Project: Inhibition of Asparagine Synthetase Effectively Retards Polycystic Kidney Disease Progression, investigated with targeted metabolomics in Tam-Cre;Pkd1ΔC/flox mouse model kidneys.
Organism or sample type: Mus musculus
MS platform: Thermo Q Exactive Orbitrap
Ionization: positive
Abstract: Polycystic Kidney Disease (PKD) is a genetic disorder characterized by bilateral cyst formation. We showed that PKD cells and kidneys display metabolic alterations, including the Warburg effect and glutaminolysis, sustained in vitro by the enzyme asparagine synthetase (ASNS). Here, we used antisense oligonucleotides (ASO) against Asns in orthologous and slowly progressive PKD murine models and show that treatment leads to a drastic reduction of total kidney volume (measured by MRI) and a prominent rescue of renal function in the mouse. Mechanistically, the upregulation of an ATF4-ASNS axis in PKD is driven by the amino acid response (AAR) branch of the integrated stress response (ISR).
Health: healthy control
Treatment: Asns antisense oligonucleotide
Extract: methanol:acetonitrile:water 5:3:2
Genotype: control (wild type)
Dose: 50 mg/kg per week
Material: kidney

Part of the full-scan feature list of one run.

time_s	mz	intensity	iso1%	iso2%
167	466.410	8.5e4	-	-
167	399.308	1.1e6	-	-
167	377.326	6.7e5	24	-
167	195.123	1.7e5	-	-
167	99.055	2.4e6	-	-
168	420.332	9.6e5	20	-
168	425.287	7.2e5	21	-
168	350.326	1.4e6	18	-
168	355.282	7.0e5	22	-
168	333.300	2.9e5	21	-
168	400.311	2.2e5	-	-
168	378.358	8.7e4	-	-
168	188.093	9.8e4	-	-
169	111.020	6.2e5	-	-
169	175.098	1.7e5	-	-
169	85.076	1.6e6	-	-
169	565.411	8.8e4	59	-
170	554.176	4.3e5	42	24
170	371.101	1.5e5	-	-
170	450.379	3.8e5	25	-
170	400.378	1.3e5	-	-
172	110.020	2.3e6	-	-
172	110.071	1.3e6	-	-
172	101.035	6.3e5	-	-
172	286.229	5.5e5	18	-
172	255.211	1.1e5	-	-
172	269.226	3.8e5	21	-
172	103.087	1.6e5	-	-
172	499.371	1.0e5	-	-
172	807.068	8.3e4	-	-
173	477.358	1.1e5	42	-
173	110.071	1.3e6	-	-
174	110.020	2.4e6	-	-
174	89.619	2.0e5	-	-
174	87.064	9.3e4	-	-
175	628.500	1.4e5	38	-
176	584.473	3.0e5	27	-
176	135.079	1.6e5	-	-
176	98.512	8.8e5	-	-
176	256.263	2.2e5	-	-
